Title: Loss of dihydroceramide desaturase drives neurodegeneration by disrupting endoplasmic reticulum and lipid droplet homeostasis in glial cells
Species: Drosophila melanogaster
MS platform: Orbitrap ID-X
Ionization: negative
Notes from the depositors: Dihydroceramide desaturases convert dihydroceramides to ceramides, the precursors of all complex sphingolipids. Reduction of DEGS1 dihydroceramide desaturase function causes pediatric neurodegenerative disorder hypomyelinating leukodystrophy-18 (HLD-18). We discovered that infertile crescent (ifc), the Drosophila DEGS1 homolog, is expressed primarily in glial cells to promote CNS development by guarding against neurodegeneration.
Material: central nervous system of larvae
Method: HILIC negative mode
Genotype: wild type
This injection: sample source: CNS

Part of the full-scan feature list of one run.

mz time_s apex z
94.980 15 3.5e5 -
194.906 15 3.6e4 -
94.980 17 7.8e4 -
128.035 19 3.5e4 -
114.936 20 2.6e4 -
88.040 22 3.5e4 -
135.945 24 4.8e4 -
91.030 24 3.8e4 -
99.020 26 3.9e4 1
97.041 26 3.6e4 -
93.009 28 1.0e5 -
91.030 34 4.3e4 -
166.054 35 1.3e5 -
112.985 35 5.1e4 -
126.905 35 4.7e4 -
99.020 37 3.9e4 -
697.464 45 8.9e4 2
710.471 45 6.1e4 2
684.456 45 5.1e4 2
93.009 46 1.1e5 -
83.025 46 7.1e4 -
709.463 46 6.2e4 -
696.457 46 4.9e4 -
68.014 46 4.1e4 -
723.479 46 3.1e4 -
98.025 46 2.5e4 -
311.169 48 1.0e6 1
325.184 48 9.7e5 1
339.200 48 6.5e5 1
248.080 48 6.0e5 2
321.174 48 5.2e5 1
473.283 48 3.8e5 1
265.148 48 3.5e5 -
297.153 48 3.3e5 1
241.072 48 1.3e5 2
251.096 48 1.1e5 -
255.088 48 6.3e4 -
249.078 48 6.3e4 -
745.503 48 6.0e4 -
91.030 48 5.5e4 -
74.025 48 3.0e4 -
535.284 48 2.9e4 -
283.264 50 1.8e7 1
281.249 50 1.6e7 1
293.176 50 4.4e6 1
786.529 50 1.3e6 1
784.514 50 8.7e5 1
833.519 50 6.1e5 1
859.535 50 5.7e5 1
94.981 50 5.0e5 -
782.498 50 4.9e5 1
758.498 50 4.4e5 1
831.503 50 4.4e5 1
236.106 50 4.2e5 -
857.520 50 3.9e5 1
760.514 50 3.5e5 1
171.138 50 3.2e5 -
221.155 50 3.1e5 1
311.296 50 2.9e5 1
861.549 50 2.1e5 -
298.239 50 2.0e5 -
239.129 50 1.8e5 -
339.327 50 1.6e5 -
185.154 50 1.5e5 -
780.482 50 1.3e5 1
829.488 50 1.1e5 1
112.985 50 1.1e5 -
392.761 50 1.1e5 2
732.481 50 1.0e5 -
807.502 50 9.6e4 1
277.211 50 9.4e4 -
220.147 50 8.8e4 -
305.179 50 8.6e4 -
296.223 50 8.4e4 -
114.936 50 8.2e4 -
195.139 50 8.1e4 -
326.270 50 7.8e4 -
324.254 50 7.6e4 -
135.945 50 7.5e4 -
128.035 50 7.2e4 -
241.145 50 7.0e4 -
309.171 50 6.6e4 -
836.535 50 6.5e4 -
367.358 50 6.4e4 -
70.816 50 6.2e4 -
269.212 50 6.1e4 -
88.040 50 6.1e4 -
754.467 50 4.1e4 -
395.243 50 4.1e4 -
719.485 50 3.8e4 1
351.218 50 3.6e4 -
390.745 50 3.6e4 -
76.970 50 3.5e4 -
269.139 50 3.3e4 -
257.139 50 3.2e4 -
116.934 50 2.8e4 -
134.047 50 2.7e4 -
185.082 50 2.7e4 -
87.392 50 2.7e4 -
771.519 50 2.7e4 -
143.035 50 2.6e4 -
87.393 50 2.6e4 -
391.753 50 2.5e4 -
255.233 52 4.1e7 1
253.218 52 1.9e7 1
279.233 52 8.5e6 1
227.202 52 4.2e6 1
277.217 52 3.8e6 1
199.170 52 2.0e6 1
225.186 52 1.4e6 1
157.122 52 6.2e5 1
241.218 52 4.4e5 1
213.186 52 3.3e5 -
199.168 52 2.8e5 -
173.495 52 2.1e5 -
269.249 52 2.0e5 1
267.233 52 1.6e5 -
285.126 52 1.3e5 -
756.482 52 1.1e5 1
251.202 52 1.0e5 -
197.155 52 8.0e4 -
778.466 52 7.5e4 1
805.487 52 7.1e4 -
297.243 52 6.9e4 -
173.118 52 5.9e4 -
70.312 52 5.0e4 -
299.259 52 4.0e4 -
271.228 52 3.5e4 -
211.018 52 3.4e4 -
378.745 52 3.1e4 -
121.041 52 2.9e4 -
187.134 52 2.7e4 -
118.041 52 2.5e4 -
158.127 53 4.5e5 -
172.142 53 1.6e5 -
143.106 53 9.2e4 -
171.102 53 8.3e4 -
637.336 53 7.7e4 -
682.365 53 3.3e4 -
155.108 53 3.1e4 -
157.052 53 3.0e4 -
185.118 53 2.9e4 -
303.233 53 2.6e4 -
137.940 53 2.6e4 -
207.012 55 7.9e4 -
135.945 55 6.3e4 -
116.928 55 3.8e4 -
163.076 55 3.6e4 -
242.176 56 3.1e5 -
187.095 56 1.5e5 -
171.103 56 1.2e5 -
173.081 56 2.8e4 -
115.076 58 5.2e5 -
400.307 61 4.5e6 1
384.312 61 4.1e6 1
357.301 61 3.2e6 1
403.307 61 1.8e6 1
714.508 61 1.4e6 1
417.322 61 1.3e6 1
716.524 61 1.1e6 1
712.492 61 8.0e5 1
401.291 61 7.3e5 -
740.524 61 7.1e5 1
742.539 61 7.0e5 1
697.291 61 6.6e5 1
277.218 61 6.1e5 1
375.312 61 4.8e5 1
688.492 61 4.6e5 1
372.276 61 4.3e5 -
356.281 61 4.0e5 1
165.041 61 4.0e5 -
393.278 61 3.9e5 1
223.028 61 3.7e5 -
715.609 61 3.6e5 1
239.060 61 3.4e5 -
726.545 61 3.4e5 1
311.296 61 3.3e5 -
687.544 61 3.0e5 -
744.554 61 2.8e5 -
728.559 61 2.7e5 1
205.159 61 2.6e5 1
313.079 61 2.5e5 -
91.022 61 2.3e5 -
536.505 61 2.3e5 -
375.275 61 2.2e5 -
738.508 61 2.1e5 1
283.252 61 1.9e5 -
686.477 61 1.8e5 1
339.326 61 1.7e5 -
655.421 61 1.6e5 -
283.249 61 1.5e5 -
300.182 61 1.3e5 -
214.145 61 1.2e5 -
508.474 61 1.2e5 -
173.118 61 1.1e5 -
702.545 61 1.1e5 -
710.477 61 1.0e5 -
326.270 61 1.0e5 -
564.536 61 9.7e4 -
283.244 61 9.2e4 -
